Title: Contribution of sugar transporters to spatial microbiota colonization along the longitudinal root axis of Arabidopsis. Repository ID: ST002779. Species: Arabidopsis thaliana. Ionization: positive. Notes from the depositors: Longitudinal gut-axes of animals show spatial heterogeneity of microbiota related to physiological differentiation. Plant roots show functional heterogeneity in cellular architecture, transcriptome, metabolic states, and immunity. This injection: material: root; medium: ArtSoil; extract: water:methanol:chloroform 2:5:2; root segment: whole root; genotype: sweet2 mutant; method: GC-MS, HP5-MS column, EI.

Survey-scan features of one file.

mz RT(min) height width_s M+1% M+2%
253.0 10.79 3.4e3 2 - -
142.0 10.82 5.4e3 2 19 -
206.1 10.82 4.0e3 2 - -
100.0 10.82 3.2e3 2 - -
283.1 10.82 2.4e3 2 32 13
399.0 10.89 4.6e3 2 - -
327.0 10.89 1.4e4 2 32 22
415.0 10.89 1.1e4 2 - -
341.0 10.89 8.7e3 2 33 22
503.2 10.89 8.4e3 2 47 -
416.0 10.89 5.3e3 2 - -
417.0 10.89 3.4e3 2 38 16
505.2 10.89 3.3e3 2 37 14
324.9 10.89 2.5e3 2 29 -
400.0 10.89 2.3e3 2 - -
271.0 10.90 6.1e3 2 24 10
98.0 10.90 3.7e3 2 - -
70.0 10.91 3.0e3 3 - -
71.1 10.92 4.5e3 3 - -
116.0 10.92 4.4e3 2 - -
135.0 10.92 4.2e3 2 - -
203.0 10.92 3.9e3 2 - -
85.0 10.92 3.1e3 3 - -
151.0 10.92 2.7e3 2 18 -
320.0 10.92 2.4e3 2 - -
260.1 10.92 2.4e3 2 24 -
217.1 10.92 1.9e4 2 21 15
265.1 10.92 1.8e4 2 28 17
117.0 10.92 1.8e4 2 15 17
131.0 10.92 1.6e4 2 - -
171.0 10.92 1.5e4 2 16 20
263.1 10.92 1.5e4 2 30 -
306.1 10.92 9.8e3 2 - -
72.1 10.92 9.7e3 2 - -
143.0 10.92 9.5e3 2 17 24
221.1 10.92 9.2e3 2 25 19
319.1 10.92 8.5e3 2 28 17
134.0 10.92 8.3e3 2 - -
207.0 10.92 6.7e3 4 23 -
305.1 10.92 5.8e3 2 - -
129.0 10.92 5.4e3 4 - -
115.0 10.92 3.7e3 2 - -
132.0 10.92 3.4e3 2 - -
163.0 10.92 3.3e3 2 19 -
204.0 10.92 2.8e3 2 - -
105.0 10.92 2.4e3 2 - -
99.0 10.93 2.8e3 2 - -
61.0 10.93 2.5e3 3 - -
84.0 10.94 3.4e3 3 - -
209.0 10.95 2.4e3 3 20 -
243.1 10.96 2.2e3 1 - -
141.0 10.99 2.5e3 2 - -
99.1 10.99 3.9e3 4 - -
123.0 10.99 2.3e3 3 - -
97.1 11.00 4.5e3 4 - -
86.0 11.01 2.9e3 4 - -
174.1 11.01 1.6e4 4 - -
146.0 11.02 3.6e3 2 - -
175.1 11.02 3.6e3 3 - -
88.0 11.02 3.6e3 2 - -
89.0 11.02 2.4e3 3 - -
103.0 11.02 1.0e4 2 13 -
161.1 11.02 8.3e3 2 16 11
101.0 11.02 6.7e3 2 - -
145.0 11.02 2.2e3 2 - -
243.1 11.03 1.2e4 1 24 11
100.0 11.03 1.0e4 2 - -
128.0 11.03 6.9e3 2 - -
129.0 11.03 3.2e3 2 - -
191.0 11.03 2.3e3 2 - -
201.0 11.03 2.1e3 2 - -
115.1 11.03 1.2e4 2 - -
111.0 11.03 3.9e3 2 - -
141.0 11.03 2.6e3 2 - -
227.1 11.04 2.2e3 3 - -
221.1 11.06 3.7e3 2 26 15
185.0 11.10 3.7e3 2 - -
101.0 11.10 3.2e3 2 - -
127.0 11.11 1.9e4 2 18 -
113.1 11.11 9.5e3 2 15 -
121.0 11.11 7.2e3 2 11 25
95.1 11.11 6.5e3 2 - -
116.0 11.11 5.0e3 2 - -
115.0 11.11 3.9e3 2 - -
93.0 11.11 3.4e3 2 - -
172.0 11.11 3.3e3 2 - -
67.0 11.11 3.2e3 2 - -
82.1 11.11 3.1e3 2 - -
171.1 11.11 3.0e3 2 - -
110.0 11.11 2.6e3 2 - -
129.0 11.11 1.7e4 2 - -
229.1 11.11 1.3e4 2 21 -
109.1 11.11 1.3e4 2 - -
96.1 11.11 1.0e4 2 - -
72.1 11.11 8.6e3 2 - -
132.0 11.11 8.4e3 2 - -
173.1 11.11 7.5e3 2 - -
201.1 11.11 7.3e3 2 22 -
70.1 11.11 6.9e3 2 - -
214.1 11.11 6.5e3 2 - -
